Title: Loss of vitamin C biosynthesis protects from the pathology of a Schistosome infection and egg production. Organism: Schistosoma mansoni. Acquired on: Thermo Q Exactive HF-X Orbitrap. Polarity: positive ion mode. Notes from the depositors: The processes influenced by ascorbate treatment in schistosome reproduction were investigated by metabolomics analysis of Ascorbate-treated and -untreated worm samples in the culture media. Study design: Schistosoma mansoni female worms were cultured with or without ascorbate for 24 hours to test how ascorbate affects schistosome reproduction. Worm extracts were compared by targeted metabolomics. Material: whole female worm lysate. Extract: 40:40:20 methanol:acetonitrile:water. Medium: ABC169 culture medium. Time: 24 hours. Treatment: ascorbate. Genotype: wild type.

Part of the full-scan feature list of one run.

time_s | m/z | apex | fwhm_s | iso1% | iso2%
523 | 348.187 | 7.9e4 | 9 | - | -
523 | 128.081 | 5.0e4 | 11 | - | -
523 | 213.094 | 4.0e4 | 5 | - | -
524 | 232.140 | 1.4e6 | 11 | 6 | -
524 | 144.047 | 2.8e5 | 36 | - | -
524 | 349.102 | 2.2e5 | 10 | - | -
524 | 156.080 | 2.1e5 | 14 | - | -
524 | 187.071 | 9.1e4 | 18 | - | -
524 | 503.130 | 8.6e4 | 7 | - | -
524 | 267.107 | 8.4e4 | 37 | - | -
524 | 333.168 | 8.4e4 | 9 | - | -
524 | 398.127 | 8.3e4 | 15 | - | -
524 | 546.239 | 8.2e4 | 22 | - | -
524 | 322.015 | 6.9e4 | 11 | - | -
524 | 273.590 | 6.4e4 | 7 | - | -
524 | 78.956 | 5.6e4 | 14 | - | -
524 | 371.116 | 4.8e4 | 10 | - | -
526 | 242.077 | 8.8e5 | 7 | 11 | -
526 | 289.161 | 1.9e5 | 10 | - | -
526 | 278.993 | 1.0e5 | 8 | - | -
526 | 879.187 | 9.5e4 | 7 | - | -
526 | 167.081 | 7.8e4 | 56 | - | -
526 | 286.043 | 5.0e4 | 9 | - | -
527 | 90.091 | 2.5e6 | 16 | - | -
527 | 582.058 | 5.7e5 | 16 | 19 | -
527 | 320.020 | 1.3e5 | 16 | - | -
527 | 284.052 | 9.0e4 | 10 | - | -
527 | 620.014 | 8.8e4 | 10 | - | -
527 | 382.043 | 5.4e4 | 5 | - | -
527 | 448.116 | 4.4e4 | 8 | - | -
528 | 295.149 | 1.2e5 | 10 | - | -
528 | 604.040 | 1.1e5 | 11 | - | -
528 | 123.080 | 7.3e4 | 46 | - | -
528 | 144.927 | 6.4e4 | 13 | - | -
528 | 322.077 | 6.3e4 | 28 | - | -
528 | 204.994 | 4.2e4 | 6 | - | -
529 | 357.054 | 2.3e5 | 8 | - | -
529 | 376.170 | 1.8e5 | 10 | - | -
529 | 187.126 | 1.4e5 | 22 | - | -
529 | 381.626 | 8.3e4 | 7 | - | -
529 | 252.143 | 7.0e4 | 17 | - | -
529 | 373.028 | 6.7e4 | 10 | - | -
529 | 104.992 | 5.5e4 | 7 | - | -
529 | 154.044 | 5.3e4 | 15 | - | -
530 | 335.073 | 1.4e6 | 9 | 11 | -
530 | 456.161 | 4.0e5 | 13 | 21 | -
530 | 598.032 | 1.5e5 | 13 | - | -
530 | 116.073 | 1.2e5 | 26 | - | -
530 | 145.097 | 1.0e5 | 10 | - | -
530 | 431.084 | 9.1e4 | 25 | - | -
530 | 117.102 | 7.8e4 | 57 | - | -
530 | 804.059 | 7.3e4 | 8 | - | -
530 | 213.123 | 7.0e4 | 10 | - | -
530 | 487.213 | 6.7e4 | 10 | - | -
530 | 341.217 | 5.2e4 | 22 | - | -
531 | 122.071 | 1.2e6 | 26 | - | -
531 | 112.050 | 5.2e5 | 11 | - | -
531 | 278.097 | 1.4e5 | 10 | - | -
531 | 118.088 | 1.1e5 | 20 | - | -
531 | 175.082 | 9.5e4 | 5 | - | -
531 | 208.169 | 9.1e4 | 72 | - | -
531 | 415.136 | 8.7e4 | 8 | - | -
531 | 360.149 | 7.2e4 | 13 | - | -
531 | 148.097 | 6.9e4 | 14 | - | -
531 | 94.045 | 6.5e4 | 16 | - | -
531 | 963.267 | 5.8e4 | 9 | - | -
531 | 951.263 | 5.0e4 | 8 | - | -
532 | 265.111 | 2.1e6 | 32 | 10 | -
532 | 248.087 | 4.1e5 | 13 | - | -
532 | 212.100 | 1.8e5 | 48 | - | -
532 | 221.076 | 1.7e5 | 20 | - | -
532 | 346.040 | 1.7e5 | 9 | - | -
532 | 760.582 | 7.7e4 | 23 | - | -
532 | 668.024 | 6.8e4 | 20 | - | -
532 | 362.014 | 6.4e4 | 7 | - | -
532 | 133.031 | 5.1e4 | 15 | - | -
534 | 88.076 | 1.9e6 | 85 | - | -
534 | 315.079 | 1.4e6 | 14 | - | -
534 | 324.058 | 5.8e5 | 11 | 10 | -
534 | 325.042 | 4.2e5 | 9 | - | -
534 | 217.081 | 2.6e5 | 9 | - | -
534 | 347.024 | 1.3e5 | 10 | - | -
534 | 951.149 | 7.1e4 | 11 | - | -
534 | 193.133 | 4.6e4 | 13 | - | -
534 | 107.060 | 4.4e4 | 6 | - | -
534 | 161.092 | 4.4e4 | 15 | - | -
535 | 447.066 | 4.6e5 | 10 | 16 | -
536 | 74.096 | 1.5e6 | 67 | - | -
536 | 305.108 | 9.4e4 | 16 | - | -
536 | 357.007 | 6.0e4 | 7 | - | -
537 | 134.117 | 6.9e5 | 20 | - | -
537 | 331.053 | 1.1e5 | 11 | - | -
537 | 316.082 | 1.1e5 | 13 | - | -
537 | 143.081 | 9.0e4 | 18 | - | -
537 | 227.065 | 8.9e4 | 14 | - | -
537 | 141.065 | 7.9e4 | 23 | - | -
537 | 808.582 | 7.0e4 | 25 | - | -
537 | 166.097 | 6.3e4 | 7 | - | -
537 | 155.154 | 4.8e4 | 13 | - | -
537 | 769.125 | 3.9e4 | 10 | - | -
538 | 126.055 | 2.6e5 | 25 | - | -
538 | 646.042 | 1.4e5 | 11 | - | -
538 | 157.097 | 1.2e5 | 7 | - | -
538 | 170.128 | 1.1e5 | 15 | - | -
538 | 244.092 | 1.1e5 | 16 | - | -
538 | 169.097 | 7.1e4 | 8 | - | -
538 | 94.065 | 6.1e4 | 25 | - | -
538 | 508.169 | 6.0e4 | 22 | - | -
538 | 167.089 | 6.0e4 | 46 | - | -
538 | 115.050 | 4.9e4 | 11 | - | -
539 | 226.154 | 1.2e6 | 28 | - | -
539 | 96.044 | 3.7e5 | 20 | - | -
539 | 426.989 | 1.8e5 | 17 | - | -
539 | 98.060 | 1.7e5 | 21 | - | -
539 | 376.145 | 1.6e5 | 21 | - | -
539 | 950.929 | 1.4e5 | 11 | - | -
539 | 220.117 | 6.4e4 | 43 | - | -
539 | 422.034 | 6.3e4 | 11 | - | -
539 | 228.232 | 6.2e4 | 10 | - | -
539 | 118.076 | 4.5e4 | 9 | - | -
539 | 188.071 | 4.0e4 | 10 | - | -
540 | 608.086 | 1.2e6 | 14 | 18 | 5
540 | 630.068 | 4.0e5 | 16 | 18 | -
540 | 162.076 | 3.4e5 | 20 | - | -
540 | 347.166 | 1.5e5 | 13 | - | -
540 | 262.200 | 1.4e5 | 40 | - | -
540 | 411.159 | 1.3e5 | 8 | - | -
540 | 428.047 | 1.2e5 | 8 | - | -
540 | 116.068 | 1.1e5 | 15 | - | -
540 | 464.233 | 1.1e5 | 16 | - | -
540 | 625.113 | 9.5e4 | 14 | - | -
540 | 173.091 | 9.3e4 | 15 | - | -
540 | 350.015 | 8.6e4 | 6 | - | -
540 | 442.963 | 8.2e4 | 11 | - | -
540 | 465.181 | 7.5e4 | 6 | - | -
540 | 492.240 | 7.0e4 | 8 | - | -
540 | 205.118 | 6.3e4 | 6 | - | -
540 | 140.001 | 5.8e4 | 37 | - | -
540 | 388.126 | 4.6e4 | 52 | - | -
540 | 140.107 | 4.0e4 | 8 | - | -
542 | 138.054 | 1.0e6 | 10 | 6 | -
542 | 342.138 | 5.0e5 | 13 | - | -
542 | 346.125 | 2.6e5 | 9 | - | -
542 | 160.060 | 2.2e5 | 17 | - | -
542 | 405.008 | 1.8e5 | 11 | - | -
542 | 209.128 | 1.6e5 | 31 | - | -
542 | 652.050 | 1.5e5 | 16 | - | -
542 | 338.075 | 9.8e4 | 7 | - | -
542 | 875.511 | 8.0e4 | 20 | - | -
542 | 698.252 | 7.1e4 | 24 | - | -
542 | 1035.115 | 6.7e4 | 7 | - | -
542 | 179.048 | 6.4e4 | 8 | - | -
542 | 105.070 | 5.4e4 | 17 | - | -
542 | 951.265 | 5.2e4 | 11 | - | -
542 | 77.879 | 3.9e4 | 11 | - | -
543 | 82.065 | 1.1e5 | 9 | - | -
543 | 168.065 | 8.6e4 | 17 | - | -
543 | 72.044 | 8.3e4 | 33 | - | -
543 | 212.038 | 8.0e4 | 15 | - | -
543 | 88.039 | 7.4e4 | 29 | - | -
543 | 832.036 | 6.7e4 | 9 | - | -
543 | 950.598 | 5.3e4 | 26 | - | -
544 | 204.086 | 1.4e6 | 11 | 5 | -
544 | 186.076 | 6.7e5 | 11 | - | -
544 | 132.065 | 2.4e5 | 26 | - | -
544 | 768.120 | 1.6e5 | 18 | - | -
544 | 227.157 | 1.5e5 | 18 | - | -
544 | 875.784 | 9.8e4 | 14 | - | -
544 | 253.007 | 9.7e4 | 14 | - | -
544 | 191.066 | 8.7e4 | 7 | - | -
544 | 231.026 | 8.5e4 | 7 | - | -
544 | 313.175 | 5.9e4 | 14 | - | -
544 | 215.102 | 5.0e4 | 11 | - | -
545 | 144.065 | 4.6e5 | 15 | - | -
545 | 212.101 | 2.5e5 | 26 | - | -
545 | 451.166 | 8.5e4 | 15 | - | -
545 | 118.065 | 8.2e4 | 25 | - | -
545 | 128.107 | 6.2e4 | 31 | - | -
545 | 349.073 | 5.1e4 | 7 | - | -
545 | 465.142 | 4.9e4 | 22 | - | -
545 | 391.283 | 4.4e4 | 16 | - | -
545 | 260.052 | 4.3e4 | 13 | - | -
546 | 97.028 | 4.3e5 | 22 | - | -
546 | 963.066 | 2.1e5 | 8 | - | -
546 | 212.088 | 1.7e5 | 13 | - | -
546 | 100.075 | 1.4e5 | 29 | - | -
546 | 118.083 | 1.1e5 | 21 | - | -
546 | 116.094 | 9.4e4 | 32 | - | -
546 | 309.125 | 8.7e4 | 36 | - | -
546 | 950.816 | 7.8e4 | 17 | - | -
546 | 269.106 | 5.9e4 | 9 | - | -
546 | 684.253 | 5.5e4 | 8 | - | -
546 | 108.044 | 5.2e4 | 28 | - | -
546 | 206.991 | 4.5e4 | 9 | - | -
547 | 362.129 | 1.1e5 | 8 | - | -
547 | 225.415 | 1.1e5 | 30 | - | -
547 | 214.098 | 9.9e4 | 16 | - | -
547 | 224.127 | 9.5e4 | 26 | - | -
547 | 146.027 | 9.3e4 | 6 | - | -
547 | 180.086 | 8.8e4 | 21 | - | -
